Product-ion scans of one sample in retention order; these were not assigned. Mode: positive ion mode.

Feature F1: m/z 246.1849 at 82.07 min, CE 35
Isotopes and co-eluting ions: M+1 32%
mz_values = [105.031,122.000,148.069,232.085]
intensity_values = [72.9,100.0,22.1,5.1]

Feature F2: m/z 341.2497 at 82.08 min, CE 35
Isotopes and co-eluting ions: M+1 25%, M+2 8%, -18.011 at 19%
mz_values = [120.999,135.126,247.298,323.264]
intensity_values = [3.9,4.0,7.0,100.0]

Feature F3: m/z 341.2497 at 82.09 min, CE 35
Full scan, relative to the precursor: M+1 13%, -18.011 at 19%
mz_values = [120.938,135.042,160.978,247.295,305.314,323.315]
intensity_values = [4.3,4.9,3.8,5.8,3.5,100.0]

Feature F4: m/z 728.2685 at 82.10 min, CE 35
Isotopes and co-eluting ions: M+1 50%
mz_values = [435.393,457.094,484.465,491.574,514.501,541.577,565.363,643.529,656.103,666.364,704.239,705.411,709.544,710.570]
intensity_values = [13.8,13.1,17.0,14.0,17.7,19.5,22.6,19.0,15.7,16.3,19.4,21.1,90.2,100.0]

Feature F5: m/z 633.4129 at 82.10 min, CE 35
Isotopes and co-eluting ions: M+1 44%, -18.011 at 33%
mz_values = [221.025,234.139,287.277,442.533,455.369,508.408,541.460,598.380,599.756,600.458,601.501,615.575,616.489,617.472]
intensity_values = [18.6,9.1,5.4,5.5,7.8,5.6,8.7,6.0,25.4,100.0,58.7,18.6,26.3,8.4]

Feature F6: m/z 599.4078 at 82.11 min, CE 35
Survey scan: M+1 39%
mz_values = [203.108,221.130,237.187,286.228,287.270,299.321,391.391,392.341,425.419,507.407,508.475,563.587,581.532,582.479]
intensity_values = [10.5,39.3,9.7,8.4,10.1,8.8,20.3,8.1,15.4,100.0,41.0,9.2,59.3,40.2]

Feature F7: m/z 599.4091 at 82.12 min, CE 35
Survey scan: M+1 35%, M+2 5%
mz_values = [221.121,223.204,233.121,235.227,286.226,287.279,299.250,391.339,425.294,507.385,508.460,563.510,581.458,582.570]
intensity_values = [36.2,7.6,10.8,8.7,7.7,8.9,7.6,19.2,15.4,100.0,37.3,11.3,62.1,29.9]

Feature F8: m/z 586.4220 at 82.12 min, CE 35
mz_values = [221.166,222.186,378.348,379.359,426.440,427.396,479.419,491.766,492.544,493.451,494.575,549.564,567.416,568.628]
intensity_values = [14.8,11.1,8.2,10.8,12.0,11.4,7.7,8.7,43.0,100.0,42.1,11.6,53.2,24.6]

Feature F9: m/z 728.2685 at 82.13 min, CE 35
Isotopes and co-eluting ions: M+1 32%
mz_values = [422.391,451.490,495.782,539.396,556.759,593.736,663.512,666.740,681.650,683.941,695.754,706.206,709.505,710.472]
intensity_values = [30.7,29.9,34.6,37.5,29.2,39.0,32.7,33.5,33.7,59.6,30.3,35.1,92.7,100.0]

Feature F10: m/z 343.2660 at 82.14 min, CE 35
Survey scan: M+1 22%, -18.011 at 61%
mz_values = [247.221,307.310,315.361,325.271]
intensity_values = [4.5,5.6,3.2,100.0]

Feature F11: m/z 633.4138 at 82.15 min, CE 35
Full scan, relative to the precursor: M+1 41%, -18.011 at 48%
mz_values = [203.197,221.072,365.196,442.434,541.351,582.768,598.499,599.505,600.443,601.505,615.496,616.545,617.390,626.028]
intensity_values = [5.5,16.3,7.0,8.4,5.7,6.8,6.2,8.8,100.0,62.5,15.7,37.4,18.2,7.4]

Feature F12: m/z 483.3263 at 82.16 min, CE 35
mz_values = [184.031,185.024,464.446,465.366]
intensity_values = [52.3,5.5,100.0,75.8]

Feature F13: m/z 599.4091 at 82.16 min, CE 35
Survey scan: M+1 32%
mz_values = [221.119,261.285,263.329,286.213,287.158,377.351,391.306,425.307,441.438,507.407,508.461,563.488,581.471,582.465]
intensity_values = [30.3,6.9,7.2,7.9,6.9,6.9,9.6,15.9,10.5,100.0,28.4,7.7,63.2,47.1]

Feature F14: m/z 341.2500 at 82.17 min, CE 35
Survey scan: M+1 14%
mz_values = [307.341,314.364,324.317,325.258]
intensity_values = [8.2,8.6,30.4,100.0]

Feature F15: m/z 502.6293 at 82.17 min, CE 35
mz_values = [335.257,402.452,408.014,412.755,435.263,438.972,444.308,456.163,460.362,461.758,467.191,484.260,485.331,493.791]
intensity_values = [33.0,22.7,19.8,45.8,25.7,23.8,23.6,33.2,18.9,21.2,20.8,88.3,100.0,25.7]

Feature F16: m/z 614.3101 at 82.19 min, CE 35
mz_values = [328.237,365.393,393.314,504.065,521.458,553.923,568.281,570.220,577.622,581.462,585.503,595.468,596.366,597.544]
intensity_values = [55.4,24.2,27.6,32.0,24.6,29.9,35.3,21.2,23.7,20.6,20.5,100.0,65.7,33.7]

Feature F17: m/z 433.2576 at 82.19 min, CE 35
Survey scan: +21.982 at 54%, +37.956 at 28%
mz_values = [146.987,165.096,215.242,233.227,251.124,268.973,313.374,397.404,414.414,415.232,423.912]
intensity_values = [4.1,4.3,30.9,24.8,100.0,31.7,4.3,3.4,3.4,30.1,7.5]

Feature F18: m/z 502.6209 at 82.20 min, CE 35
mz_values = [281.186,384.355,419.219,429.663,443.139,444.355,453.383,456.480,457.345,472.478,479.465,484.300,485.268,493.446]
intensity_values = [16.7,17.3,13.4,23.1,40.1,23.9,13.8,13.7,22.0,11.6,15.1,73.3,100.0,14.7]

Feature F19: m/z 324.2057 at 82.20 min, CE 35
mz_values = [212.131,268.172]
intensity_values = [4.1,100.0]

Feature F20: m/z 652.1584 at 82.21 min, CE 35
mz_values = [271.085,272.119,403.250,433.298,475.147,519.140,520.257,565.197,633.411]
intensity_values = [100.0,15.9,3.2,4.5,4.3,51.5,15.6,5.3,5.8]

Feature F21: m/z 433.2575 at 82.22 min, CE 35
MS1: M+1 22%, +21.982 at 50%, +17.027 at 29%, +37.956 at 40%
mz_values = [146.952,165.019,215.201,233.208,251.130,269.090,414.684,415.300]
intensity_values = [7.5,3.1,22.7,27.7,100.0,29.7,14.5,21.3]

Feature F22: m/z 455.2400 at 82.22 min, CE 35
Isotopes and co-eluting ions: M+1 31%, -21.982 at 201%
mz_values = [291.201,313.315,314.369,409.187,436.283,437.366]
intensity_values = [100.0,23.0,7.5,4.0,6.5,14.5]

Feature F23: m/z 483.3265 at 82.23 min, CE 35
mz_values = [184.017,185.118,464.405,465.422]
intensity_values = [50.3,3.5,100.0,67.3]

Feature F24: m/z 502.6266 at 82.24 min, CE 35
mz_values = [334.255,349.281,359.262,361.052,365.345,393.431,418.834,443.387,444.531,459.528,467.367,470.445,484.333,485.271]
intensity_values = [16.1,13.4,14.1,11.6,15.2,12.0,12.5,12.0,21.6,12.8,17.6,23.0,100.0,31.1]

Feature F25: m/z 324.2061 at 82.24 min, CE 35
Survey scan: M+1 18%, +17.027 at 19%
mz_values = [212.160,268.163]
intensity_values = [3.1,100.0]

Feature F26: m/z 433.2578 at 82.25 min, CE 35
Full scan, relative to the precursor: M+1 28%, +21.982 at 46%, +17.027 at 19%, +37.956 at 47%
mz_values = [147.135,151.036,165.053,215.221,233.166,251.121,269.072,415.139]
intensity_values = [7.2,3.5,3.8,29.4,26.0,100.0,30.6,25.6]

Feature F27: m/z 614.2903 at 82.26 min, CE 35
mz_values = [294.323,328.017,427.500,490.561,521.228,530.696,570.501,572.491,581.751,587.664,591.432,595.500,596.380,597.668]
intensity_values = [18.4,45.0,17.4,16.4,22.9,15.3,16.7,20.2,20.2,24.1,31.3,100.0,92.1,24.4]

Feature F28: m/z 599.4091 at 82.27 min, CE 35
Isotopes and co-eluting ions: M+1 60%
mz_values = [221.087,239.141,275.198,286.228,347.410,365.236,391.232,419.473,425.434,498.977,507.472,563.413,580.834,581.495]
intensity_values = [24.5,6.9,6.7,6.9,6.3,6.3,10.0,6.4,14.9,6.2,100.0,14.3,21.2,40.2]

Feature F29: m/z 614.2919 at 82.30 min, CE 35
mz_values = [253.187,293.357,328.221,365.256,419.316,479.362,485.815,499.038,539.432,567.560,579.467,595.469,596.568,604.792]
intensity_values = [14.1,10.5,23.1,9.1,8.6,8.2,10.2,8.8,14.3,11.7,12.7,100.0,47.4,17.4]

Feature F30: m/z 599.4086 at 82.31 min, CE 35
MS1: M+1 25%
mz_values = [221.194,247.236,275.115,299.262,359.121,391.378,419.326,425.401,471.349,507.353,517.314,563.223,580.800,581.462]
intensity_values = [28.9,6.0,6.8,6.0,5.8,15.0,7.4,11.3,5.9,100.0,6.0,9.6,16.9,61.5]

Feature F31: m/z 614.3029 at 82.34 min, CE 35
mz_values = [311.216,372.098,411.489,445.522,448.466,467.343,502.064,535.378,567.322,577.571,586.330,595.391,596.165,596.823]
intensity_values = [25.7,14.7,30.3,22.0,26.9,25.3,21.3,15.2,21.4,29.0,23.2,100.0,35.9,31.6]

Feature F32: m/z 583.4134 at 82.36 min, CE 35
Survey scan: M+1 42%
mz_values = [221.151,287.261,364.283,377.329,385.367,399.411,425.392,477.391,491.448,547.571,565.453]
intensity_values = [12.5,3.1,3.3,4.4,4.5,4.8,10.5,3.5,100.0,3.1,19.8]

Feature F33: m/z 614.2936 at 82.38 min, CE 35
mz_values = [328.297,383.227,385.103,411.082,412.287,522.888,539.444,550.835,555.412,578.437,584.456,595.333,596.375,597.409]
intensity_values = [42.9,21.4,23.4,25.4,29.6,21.2,27.6,46.8,29.8,23.7,23.8,100.0,89.3,22.8]

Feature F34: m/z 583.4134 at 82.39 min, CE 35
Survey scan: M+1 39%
mz_values = [221.133,364.388,377.368,385.375,399.362,425.430,477.397,491.399,565.490]
intensity_values = [13.7,3.5,4.5,5.8,4.5,9.5,4.1,100.0,13.1]

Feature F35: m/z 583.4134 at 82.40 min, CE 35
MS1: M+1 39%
mz_values = [207.103,209.105,221.061,364.319,377.291,399.367,425.356,426.431,477.404,491.408,492.451,509.448,565.516,566.463]
intensity_values = [4.6,4.3,21.5,4.5,6.9,6.0,12.4,5.1,5.6,100.0,45.8,4.6,27.6,12.0]

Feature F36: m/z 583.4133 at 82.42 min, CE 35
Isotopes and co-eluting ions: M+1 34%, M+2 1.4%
mz_values = [221.071,375.325,377.376,385.406,399.327,425.342,477.506,491.434,565.460]
intensity_values = [15.2,3.1,4.2,3.8,6.6,11.7,5.3,100.0,18.7]

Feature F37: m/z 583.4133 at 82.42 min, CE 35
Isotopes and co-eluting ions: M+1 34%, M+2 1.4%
mz_values = [207.171,209.135,221.107,364.253,377.317,385.417,399.460,425.352,477.436,491.446,492.513,547.510,565.525,566.483]
intensity_values = [4.0,3.4,19.5,6.4,7.0,3.6,4.9,13.8,6.5,100.0,28.9,4.3,27.6,11.5]

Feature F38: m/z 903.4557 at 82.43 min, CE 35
mz_values = [277.199,289.253,307.202,471.302]
intensity_values = [3.2,11.5,98.0,100.0]

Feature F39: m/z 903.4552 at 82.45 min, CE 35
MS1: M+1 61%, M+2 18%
mz_values = [277.144,289.207,307.188,471.188]
intensity_values = [3.5,12.6,90.1,100.0]

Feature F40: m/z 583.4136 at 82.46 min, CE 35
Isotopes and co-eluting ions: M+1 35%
mz_values = [221.052,375.391,377.274,385.352,399.334,425.379,426.392,477.406,491.459,492.553,509.455,527.431,565.541,566.504]
intensity_values = [16.8,3.9,4.9,7.0,5.5,13.8,4.3,6.0,100.0,36.0,4.3,4.1,25.0,8.8]

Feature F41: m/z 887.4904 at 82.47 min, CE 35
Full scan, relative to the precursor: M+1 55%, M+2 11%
mz_values = [273.158,291.150,369.267,449.659,455.184,531.123,542.643,642.353,717.698,840.497,854.656,868.626,869.433,870.619]
intensity_values = [12.2,67.0,3.8,5.4,100.0,5.5,7.1,4.1,4.4,11.9,3.9,9.9,13.6,4.4]

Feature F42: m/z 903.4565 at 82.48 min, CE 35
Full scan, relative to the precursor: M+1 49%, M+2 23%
mz_values = [277.127,289.170,307.222,471.210]
intensity_values = [5.3,12.3,95.9,100.0]

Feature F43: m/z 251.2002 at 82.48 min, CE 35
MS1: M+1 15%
mz_values = [94.988,109.083,121.085,123.135,133.104,135.040,137.066,149.153,151.123,169.099,181.157,195.184,215.166,233.172]
intensity_values = [9.5,10.9,9.1,10.5,11.5,20.2,14.4,7.8,12.8,6.7,6.7,11.3,97.2,100.0]

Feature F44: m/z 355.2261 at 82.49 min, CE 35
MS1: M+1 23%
mz_values = [149.000,150.988,191.053,205.092,217.078,255.188,257.152,271.115,281.171,299.275,314.002,337.268]
intensity_values = [100.0,4.3,11.2,13.0,3.3,4.7,64.3,4.9,4.7,5.9,3.1,45.8]

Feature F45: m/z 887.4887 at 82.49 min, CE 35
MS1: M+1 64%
mz_values = [273.223,291.204,455.348,599.599,642.483,724.439,728.760,840.714,841.701,850.909,851.690,858.674,868.710,869.465]
intensity_values = [17.3,27.3,100.0,4.0,4.1,4.1,4.8,5.2,4.0,5.0,7.3,4.3,8.2,13.6]

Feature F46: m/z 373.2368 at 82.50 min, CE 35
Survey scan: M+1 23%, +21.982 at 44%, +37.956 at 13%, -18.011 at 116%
mz_values = [150.918,204.193,204.915,206.028,235.007,261.270,280.194,283.311,311.332,326.905,327.747,344.231,345.182,355.364]
intensity_values = [15.8,17.2,12.3,15.7,15.1,17.4,16.2,29.2,16.9,11.7,15.5,13.8,20.7,100.0]

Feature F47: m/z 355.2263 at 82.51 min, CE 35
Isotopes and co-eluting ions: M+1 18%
mz_values = [149.022,151.136,191.066,205.121,217.174,231.178,255.123,257.135,271.244,281.253,299.194,337.195]
intensity_values = [100.0,4.2,10.8,13.1,4.9,4.6,4.5,68.2,5.4,5.1,10.5,52.6]

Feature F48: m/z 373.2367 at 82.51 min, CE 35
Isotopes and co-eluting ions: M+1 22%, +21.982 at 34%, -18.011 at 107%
mz_values = [203.155,207.202,216.094,247.228,269.047,273.201,283.257,299.146,312.747,329.096,337.293,345.243,354.278,355.350]
intensity_values = [17.0,12.5,12.5,11.1,9.8,35.0,22.8,13.7,10.2,14.0,22.7,19.5,77.8,100.0]

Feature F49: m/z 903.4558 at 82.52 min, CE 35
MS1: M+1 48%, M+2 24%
mz_values = [289.155,307.183,308.274,471.228,472.244]
intensity_values = [13.3,93.6,14.1,100.0,20.5]

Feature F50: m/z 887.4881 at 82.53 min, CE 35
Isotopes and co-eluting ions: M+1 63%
mz_values = [273.268,291.274,455.212,471.115,589.421,724.563,743.698,752.295,753.819,790.350,851.273,863.670,868.419,869.527]
intensity_values = [9.1,53.5,100.0,4.6,6.9,3.5,5.3,4.4,4.7,5.8,3.9,4.7,6.5,8.2]

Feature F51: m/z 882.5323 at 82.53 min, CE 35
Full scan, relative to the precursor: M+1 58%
mz_values = [471.223,483.406,548.341,557.195,628.566,717.571,799.489,800.186,801.701,805.475,838.612,846.596,863.188,864.419]
intensity_values = [20.9,16.7,20.4,19.2,23.0,24.2,27.1,31.6,17.5,18.4,24.5,33.7,42.7,100.0]

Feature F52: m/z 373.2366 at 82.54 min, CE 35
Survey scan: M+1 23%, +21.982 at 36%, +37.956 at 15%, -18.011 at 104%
mz_values = [151.102,191.246,203.081,219.152,273.174,283.324,310.665,313.281,327.208,329.261,337.319,354.419,355.310,356.156]
intensity_values = [10.4,24.7,17.6,10.7,68.0,27.8,10.5,11.1,9.1,11.8,40.7,60.4,100.0,9.3]

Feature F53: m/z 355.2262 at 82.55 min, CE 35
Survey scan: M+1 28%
mz_values = [149.001,191.078,205.063,231.188,255.121,257.165,271.305,281.205,295.155,299.183,337.218]
intensity_values = [100.0,12.0,12.2,3.8,5.6,65.3,5.0,4.5,3.1,7.7,45.8]

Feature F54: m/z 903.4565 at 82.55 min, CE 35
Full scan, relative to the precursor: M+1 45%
mz_values = [277.168,289.186,307.193,308.339,471.181,472.265]
intensity_values = [4.7,11.0,92.6,11.2,100.0,17.7]

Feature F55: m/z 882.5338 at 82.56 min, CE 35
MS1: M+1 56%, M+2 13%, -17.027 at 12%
mz_values = [448.046,472.225,487.026,544.447,645.534,696.544,713.514,718.147,754.608,759.410,777.254,820.349,863.506,864.602]
intensity_values = [19.1,21.6,31.2,38.3,22.0,22.7,24.8,20.1,23.4,19.8,24.0,32.9,83.2,100.0]

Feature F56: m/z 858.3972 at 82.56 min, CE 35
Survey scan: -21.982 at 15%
mz_values = [303.236,304.164,305.233,322.389,323.197,324.194,408.106,426.171,427.212,486.162,487.147,488.128,694.290,840.273]
intensity_values = [3.6,4.0,17.5,11.5,51.3,6.8,5.5,31.7,6.5,13.2,100.0,11.9,4.8,3.3]

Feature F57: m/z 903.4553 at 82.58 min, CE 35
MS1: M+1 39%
mz_values = [277.252,289.212,307.192,308.224,471.181,472.169]
intensity_values = [4.1,13.6,92.6,10.0,100.0,20.0]

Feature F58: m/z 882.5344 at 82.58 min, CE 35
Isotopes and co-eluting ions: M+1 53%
mz_values = [487.334,614.788,700.325,709.807,768.717,797.402,800.069,820.906,821.873,827.603,831.297,837.131,863.505,864.599]
intensity_values = [30.8,18.3,41.7,26.9,29.8,34.1,31.6,17.8,17.3,30.2,17.9,19.9,100.0,77.5]

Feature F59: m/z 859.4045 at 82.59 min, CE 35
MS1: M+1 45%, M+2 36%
mz_values = [303.247,305.168,322.256,323.196,324.233,408.238,426.116,427.213,486.227,487.137,488.198,489.189,694.231,840.378]
intensity_values = [3.4,20.9,12.6,64.3,6.3,3.5,35.0,6.9,15.0,100.0,9.0,3.5,4.1,7.3]

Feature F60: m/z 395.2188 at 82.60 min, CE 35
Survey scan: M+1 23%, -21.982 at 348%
mz_values = [147.151,161.134,189.106,190.067,241.208,243.053,311.142,312.298,321.048,335.970,376.446,377.370,378.186,386.125]
intensity_values = [34.3,13.2,15.6,14.6,13.0,11.0,61.8,19.9,15.8,18.8,43.8,100.0,11.1,20.0]

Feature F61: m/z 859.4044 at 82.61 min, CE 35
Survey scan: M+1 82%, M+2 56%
mz_values = [304.200,305.188,322.364,323.191,324.148,408.200,426.166,427.101,485.374,486.360,487.162,488.210,694.336,840.473]
intensity_values = [3.6,17.9,11.9,60.9,4.9,6.5,30.7,8.7,3.8,16.4,100.0,14.8,3.6,5.0]

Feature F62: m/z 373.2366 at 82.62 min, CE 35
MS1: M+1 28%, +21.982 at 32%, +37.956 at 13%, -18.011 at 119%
mz_values = [152.089,191.151,192.171,256.236,260.121,273.249,274.279,312.369,314.318,318.223,326.385,338.258,355.760,356.380]
intensity_values = [9.3,16.0,16.4,19.4,9.7,26.6,40.6,8.4,10.3,16.5,13.8,40.6,45.4,100.0]

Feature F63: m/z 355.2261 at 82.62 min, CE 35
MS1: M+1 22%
mz_values = [149.055,150.078,151.067,191.082,205.092,217.194,231.222,255.201,257.180,258.179,271.163,299.233,337.259,338.259]
intensity_values = [96.3,15.0,4.4,14.5,13.5,4.9,4.8,5.5,100.0,21.3,4.8,9.6,52.5,19.5]

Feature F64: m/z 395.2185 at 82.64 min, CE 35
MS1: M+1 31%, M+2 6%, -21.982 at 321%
mz_values = [146.978,189.045,190.001,243.140,244.202,245.094,309.801,311.200,312.227,325.948,338.221,376.091,377.350,379.272]
intensity_values = [16.6,6.9,16.8,9.2,7.1,100.0,10.7,30.5,5.6,13.8,5.3,12.0,47.5,18.5]

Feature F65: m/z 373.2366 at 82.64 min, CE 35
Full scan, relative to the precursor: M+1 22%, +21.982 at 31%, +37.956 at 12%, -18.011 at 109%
mz_values = [150.977,175.017,192.044,236.142,255.287,256.213,273.103,274.189,300.162,317.212,318.170,338.288,356.257,357.320]
intensity_values = [6.4,7.9,11.1,6.0,7.9,16.9,17.0,40.6,8.7,8.4,10.0,30.4,100.0,5.6]

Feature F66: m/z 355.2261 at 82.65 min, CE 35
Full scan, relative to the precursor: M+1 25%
mz_values = [149.036,150.072,151.066,191.088,205.120,217.192,231.213,255.091,257.137,258.157,271.184,299.199,337.256,338.341]
intensity_values = [92.7,20.5,5.1,13.1,11.9,5.0,4.2,5.4,100.0,28.7,4.7,10.0,51.1,29.2]

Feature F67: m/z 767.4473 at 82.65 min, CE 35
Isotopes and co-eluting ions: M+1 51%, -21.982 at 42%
mz_values = [377.299,395.381,427.283,499.451,551.403,555.400,561.251,603.774,705.576,711.707,713.418,723.382,731.566,749.420]
intensity_values = [16.4,24.5,19.3,16.0,19.0,22.4,21.4,46.8,20.1,26.4,19.1,20.5,32.9,100.0]

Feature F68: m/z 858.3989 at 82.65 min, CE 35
mz_values = [303.206,304.331,305.160,321.247,322.218,323.165,408.326,426.128,485.139,486.184,487.175,488.172,694.457,840.059]
intensity_values = [8.3,7.6,15.5,12.8,24.1,60.4,9.7,81.4,22.6,27.6,100.0,8.6,9.6,10.3]

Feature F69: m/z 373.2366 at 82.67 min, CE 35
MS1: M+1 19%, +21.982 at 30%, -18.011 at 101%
mz_values = [151.089,175.151,191.130,192.062,236.176,255.271,256.205,260.202,272.240,273.122,274.232,338.318,355.315,356.326]
intensity_values = [8.0,7.1,9.0,8.2,7.9,9.7,13.0,7.8,7.4,26.6,50.8,28.2,14.0,100.0]

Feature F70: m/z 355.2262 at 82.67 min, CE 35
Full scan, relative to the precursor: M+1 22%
mz_values = [149.053,150.050,151.111,191.093,205.130,217.082,231.167,255.129,257.096,258.148,281.140,299.178,337.243,338.352]
intensity_values = [84.1,22.3,3.7,13.9,11.9,4.1,4.6,4.7,100.0,26.8,4.9,10.0,45.1,23.0]

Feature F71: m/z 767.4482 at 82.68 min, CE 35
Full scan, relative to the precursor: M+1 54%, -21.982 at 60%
mz_values = [395.395,471.374,509.171,535.207,551.174,596.720,603.544,615.188,623.625,667.216,707.598,721.393,728.557,749.577]
intensity_values = [57.2,15.6,11.4,8.9,9.5,9.9,27.5,8.2,25.3,8.2,10.5,17.4,9.6,100.0]

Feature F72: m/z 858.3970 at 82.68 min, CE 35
mz_values = [303.141,304.217,305.270,321.145,322.264,323.170,408.223,426.192,485.192,486.184,487.148,488.197,694.398,840.459]
intensity_values = [5.5,4.7,16.1,13.5,16.7,54.1,5.6,47.7,15.4,25.4,100.0,7.0,6.4,7.2]

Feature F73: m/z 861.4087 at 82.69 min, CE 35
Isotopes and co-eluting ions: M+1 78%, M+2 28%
mz_values = [304.214,305.195,306.150,323.095,324.238,325.276,401.252,427.138,428.500,429.279,487.125,488.154,489.153,842.299]
intensity_values = [4.7,17.5,11.8,59.5,41.8,8.1,5.1,5.9,6.8,49.1,80.9,100.0,23.5,5.0]

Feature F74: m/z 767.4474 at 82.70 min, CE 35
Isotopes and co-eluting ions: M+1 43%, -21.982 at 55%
mz_values = [377.365,395.178,425.205,427.304,441.740,455.687,537.246,595.435,603.627,665.572,693.232,711.262,731.576,749.252]
intensity_values = [21.5,37.2,11.1,12.5,14.8,11.3,13.6,14.1,14.2,11.3,12.0,16.6,27.0,100.0]

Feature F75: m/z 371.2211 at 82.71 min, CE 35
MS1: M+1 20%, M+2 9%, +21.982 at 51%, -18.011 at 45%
mz_values = [149.051,160.950,191.061,204.162,228.228,242.092,268.009,282.953,286.151,312.316,342.333,343.128,352.231,353.254]
intensity_values = [23.9,14.5,14.5,24.4,16.3,15.4,20.4,13.5,14.6,13.6,39.2,17.8,100.0,52.2]

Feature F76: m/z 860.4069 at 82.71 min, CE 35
mz_values = [303.176,305.178,323.144,324.156,426.176,427.157,487.118,488.146,489.125]
intensity_values = [3.3,17.5,57.8,8.1,6.8,6.7,100.0,20.7,3.6]

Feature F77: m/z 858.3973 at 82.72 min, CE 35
mz_values = [303.240,304.217,305.259,321.166,322.166,323.227,408.253,426.192,485.195,486.394,487.194,488.221,694.297,840.348]
intensity_values = [10.5,7.9,19.9,17.7,25.5,70.2,12.7,70.0,24.7,34.5,100.0,7.2,10.6,11.5]

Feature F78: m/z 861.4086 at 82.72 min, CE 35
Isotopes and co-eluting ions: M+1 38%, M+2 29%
mz_values = [263.113,305.152,306.166,323.140,324.149,325.193,345.063,383.226,401.352,427.224,429.243,487.093,488.130,489.130]
intensity_values = [4.1,18.8,10.4,51.3,37.8,12.1,4.0,4.1,4.1,4.8,70.0,75.6,100.0,32.7]

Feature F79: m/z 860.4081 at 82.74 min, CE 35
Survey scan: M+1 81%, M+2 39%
mz_values = [303.135,305.211,306.255,323.120,324.238,426.192,427.132,487.139,488.167,489.097]
intensity_values = [3.3,18.1,3.5,58.1,8.7,5.2,7.3,100.0,22.4,3.3]

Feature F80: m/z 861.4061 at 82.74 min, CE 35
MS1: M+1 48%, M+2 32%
mz_values = [263.184,305.244,306.233,317.033,323.138,324.182,325.146,401.275,427.381,429.107,487.174,488.163,489.163,490.161]
intensity_values = [5.4,18.4,11.0,5.6,73.4,42.7,12.9,4.5,7.1,100.0,93.9,96.9,38.9,4.3]

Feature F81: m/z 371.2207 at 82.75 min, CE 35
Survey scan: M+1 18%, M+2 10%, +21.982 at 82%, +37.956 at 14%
mz_values = [149.085,203.078,204.062,228.285,253.732,269.334,270.212,271.073,272.265,296.201,329.138,342.271,352.203,353.320]
intensity_values = [21.3,21.3,20.8,14.3,25.7,14.4,28.3,14.4,20.3,28.1,12.2,37.4,100.0,69.8]

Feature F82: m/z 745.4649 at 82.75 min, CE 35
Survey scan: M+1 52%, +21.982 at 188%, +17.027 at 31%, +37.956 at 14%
mz_values = [340.054,449.327,450.522,467.414,468.464,469.547,508.593,592.243,613.365,663.050,671.406,692.147,726.574,727.558]
intensity_values = [32.8,87.6,41.7,33.2,31.1,36.8,38.6,42.7,35.5,83.9,34.2,31.1,29.8,100.0]

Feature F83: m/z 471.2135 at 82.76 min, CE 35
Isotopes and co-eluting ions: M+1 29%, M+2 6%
mz_values = [307.215,308.300,337.267,357.778,359.397,367.223,376.183,413.493,414.324,426.283,430.959,453.504,454.311,455.363]
intensity_values = [100.0,35.0,4.0,3.5,4.9,5.5,4.0,4.0,3.4,48.7,4.0,5.4,10.0,4.6]

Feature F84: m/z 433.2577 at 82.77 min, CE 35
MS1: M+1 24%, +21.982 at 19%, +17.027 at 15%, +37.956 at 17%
mz_values = [135.090,146.996,215.222,233.126,251.140,269.004,415.084]
intensity_values = [3.3,7.6,24.6,29.3,100.0,32.7,17.0]

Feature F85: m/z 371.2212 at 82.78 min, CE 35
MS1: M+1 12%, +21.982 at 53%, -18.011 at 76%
mz_values = [203.182,204.183,254.100,268.127,269.183,270.174,271.145,296.110,314.228,324.322,343.064,352.274,353.205,355.074]
intensity_values = [27.3,21.1,24.7,14.0,21.0,35.3,23.8,38.3,13.4,17.3,13.9,100.0,45.6,13.3]

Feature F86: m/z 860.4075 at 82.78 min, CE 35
mz_values = [303.144,305.171,306.136,323.134,324.125,426.131,427.279,487.120,488.103,489.108]
intensity_values = [4.6,16.2,3.4,59.2,9.0,6.2,7.4,100.0,21.8,3.2]

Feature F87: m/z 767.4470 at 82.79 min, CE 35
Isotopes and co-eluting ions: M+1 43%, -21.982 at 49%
mz_values = [303.301,377.376,378.215,396.460,404.337,463.351,603.523,604.588,618.378,629.453,634.561,732.580,735.163,750.477]
intensity_values = [17.4,23.0,21.9,31.6,17.4,24.5,22.0,17.6,17.4,22.7,30.5,81.6,24.4,100.0]

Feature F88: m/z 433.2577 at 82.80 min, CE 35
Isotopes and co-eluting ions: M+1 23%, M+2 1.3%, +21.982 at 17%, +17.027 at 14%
mz_values = [135.149,147.053,165.055,215.128,233.244,251.149,269.217,415.181]
intensity_values = [3.5,9.3,3.8,28.2,28.8,100.0,32.5,15.7]

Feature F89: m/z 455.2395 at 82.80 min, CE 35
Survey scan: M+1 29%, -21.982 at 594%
mz_values = [291.206]
intensity_values = [100.0]

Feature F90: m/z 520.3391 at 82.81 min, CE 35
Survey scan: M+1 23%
mz_values = [184.054,185.167,502.470,503.437]
intensity_values = [47.1,4.6,100.0,59.3]

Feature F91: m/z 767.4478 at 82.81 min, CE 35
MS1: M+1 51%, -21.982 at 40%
mz_values = [364.972,395.386,396.175,480.987,536.723,618.599,653.355,659.500,675.440,687.490,714.389,743.146,749.583,750.591]
intensity_values = [22.5,19.6,19.3,40.4,17.8,30.8,18.1,17.7,33.5,25.3,42.4,31.7,45.5,100.0]

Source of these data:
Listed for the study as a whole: Petroselinum crispum, blank sample
Mass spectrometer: LTQ-FT (Thermo Fisher Scientific)
Sample: tissue: shoot; treatment: cultivation shelf grown; organism: Petroselinum crispum; cultivar: Paramount
Project: LC-MS analysis of parsley
